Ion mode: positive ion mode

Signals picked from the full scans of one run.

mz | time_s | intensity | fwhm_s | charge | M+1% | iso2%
602.564 | 996 | 2.5e1 | 6 | - | - | -
537.510 | 996 | 1.8e1 | 6 | - | - | -
105.960 | 996 | 1.5e1 | 4 | - | - | -
538.544 | 997 | 2.4e1 | 5 | - | - | -
524.515 | 997 | 2.3e1 | 8 | - | - | -
549.514 | 997 | 2.1e1 | 3 | - | - | -
217.106 | 997 | 1.6e1 | 3 | - | - | -
480.440 | 997 | 9.1e0 | 4 | - | - | -
593.593 | 998 | 2.8e1 | 6 | - | - | -
636.645 | 998 | 2.2e1 | 8 | - | - | -
627.572 | 998 | 1.3e1 | 4 | - | - | -
541.573 | 998 | 1.0e1 | 9 | - | - | -
634.637 | 998 | 2.9e1 | 4 | - | - | -
596.614 | 998 | 2.6e1 | 2 | - | - | -
331.209 | 998 | 1.0e1 | 3 | - | - | -
509.490 | 998 | 9.1e0 | 3 | - | - | -
504.454 | 998 | 8.1e0 | 8 | - | - | -
566.570 | 999 | 3.6e1 | 10 | - | - | -
704.710 | 999 | 1.1e1 | 6 | - | - | -
805.563 | 999 | 3.2e1 | 4 | - | - | -
660.637 | 999 | 2.8e1 | 8 | - | - | -
688.666 | 999 | 1.6e1 | 4 | - | - | -
542.576 | 999 | 1.0e1 | 5 | - | - | -
167.039 | 1000 | 3.3e1 | 4 | - | - | -
656.607 | 1000 | 2.0e1 | 7 | - | - | -
631.582 | 1000 | 1.8e1 | 7 | - | - | -
534.494 | 1000 | 1.7e1 | 4 | - | - | -
555.576 | 1000 | 1.3e1 | 4 | - | - | -
647.652 | 1000 | 1.2e1 | 4 | - | - | -
139.990 | 1000 | 1.9e1 | 3 | - | - | -
655.608 | 1000 | 1.6e1 | 4 | - | - | -
561.513 | 1000 | 1.5e1 | 9 | - | - | -
573.501 | 1000 | 1.3e1 | 4 | - | - | -
620.615 | 1001 | 3.0e1 | 4 | - | - | -
143.957 | 1001 | 1.4e1 | 4 | - | - | -
129.992 | 1001 | 1.1e1 | 6 | - | - | -
525.512 | 1001 | 1.1e1 | 4 | - | - | -
111.522 | 1001 | 1.0e1 | 3 | - | - | -
763.614 | 1001 | 6.1e0 | 3 | - | - | -
570.470 | 1001 | 1.2e1 | 6 | - | - | -
718.722 | 1001 | 1.2e1 | 4 | - | - | -
593.437 | 1001 | 1.0e1 | 4 | - | - | -
577.418 | 1001 | 6.1e0 | 5 | - | - | -
606.599 | 1002 | 3.6e1 | 13 | - | - | -
634.626 | 1002 | 3.0e1 | 5 | - | - | -
576.553 | 1002 | 2.6e1 | 10 | - | - | -
650.653 | 1002 | 2.2e1 | 5 | - | - | -
639.660 | 1002 | 1.3e1 | 6 | - | - | -
250.180 | 1002 | 1.1e1 | 5 | - | - | -
215.126 | 1002 | 1.8e1 | 5 | - | - | -
633.607 | 1003 | 2.1e1 | 9 | - | - | -
643.583 | 1003 | 1.5e1 | 5 | - | - | -
564.547 | 1003 | 3.2e1 | 10 | - | - | -
646.625 | 1003 | 3.0e1 | 6 | - | - | -
660.627 | 1003 | 2.7e1 | 4 | - | - | -
635.635 | 1003 | 2.0e1 | 11 | - | - | -
577.542 | 1003 | 1.8e1 | 5 | - | - | -
629.567 | 1003 | 1.5e1 | 4 | - | - | -
523.503 | 1003 | 1.0e1 | 5 | - | - | -
609.606 | 1004 | 2.5e1 | 3 | - | - | -
605.577 | 1004 | 2.2e1 | 4 | - | - | -
626.543 | 1004 | 1.3e1 | 3 | - | - | -
519.456 | 1004 | 1.1e1 | 6 | - | - | -
145.959 | 1004 | 1.0e1 | 4 | - | - | -
534.507 | 1004 | 2.4e1 | 6 | - | - | -
619.600 | 1004 | 2.2e1 | 4 | - | - | -
624.648 | 1004 | 2.2e1 | 7 | - | - | -
265.964 | 1004 | 1.1e1 | 5 | - | - | -
582.591 | 1005 | 3.5e1 | 3 | - | - | -
565.552 | 1005 | 2.2e1 | 12 | - | - | -
710.684 | 1005 | 1.1e1 | 5 | - | - | -
554.563 | 1005 | 2.6e1 | 5 | - | - | -
579.568 | 1005 | 2.3e1 | 5 | - | - | -
129.989 | 1005 | 1.3e1 | 5 | - | - | -
136.024 | 1005 | 1.1e1 | 4 | - | - | -
622.632 | 1006 | 2.7e1 | 5 | - | - | -
678.693 | 1006 | 2.2e1 | 3 | - | - | -
665.653 | 1006 | 1.5e1 | 5 | - | - | -
520.485 | 1006 | 1.4e1 | 8 | - | - | -
573.512 | 1006 | 1.1e1 | 3 | - | - | -
171.152 | 1006 | 9.3e0 | 4 | - | - | -
513.511 | 1006 | 5.1e0 | 3 | - | - | -
273.175 | 1006 | 3.3e1 | 8 | - | - | -
575.536 | 1006 | 1.7e1 | 6 | - | - | -
600.535 | 1006 | 1.6e1 | 5 | - | - | -
124.086 | 1006 | 1.2e1 | 4 | - | - | -
586.520 | 1006 | 1.1e1 | 4 | - | - | -
511.501 | 1006 | 1.1e1 | 5 | - | - | -
684.636 | 1006 | 1.0e1 | 4 | - | - | -
551.181 | 1007 | 2.4e1 | 3 | - | - | -
406.335 | 1007 | 2.1e1 | 4 | - | - | -
628.569 | 1007 | 2.0e1 | 4 | - | - | -
112.090 | 1007 | 1.5e1 | 6 | - | - | -
640.682 | 1007 | 9.8e0 | 3 | - | - | -
540.549 | 1007 | 2.3e1 | 4 | - | - | -
603.554 | 1007 | 2.0e1 | 4 | - | - | -
102.091 | 1007 | 1.5e1 | 10 | - | - | -
510.510 | 1007 | 1.5e1 | 4 | - | - | -
544.143 | 1007 | 1.1e1 | 4 | - | - | -
111.019 | 1008 | 2.9e1 | 12 | - | - | -
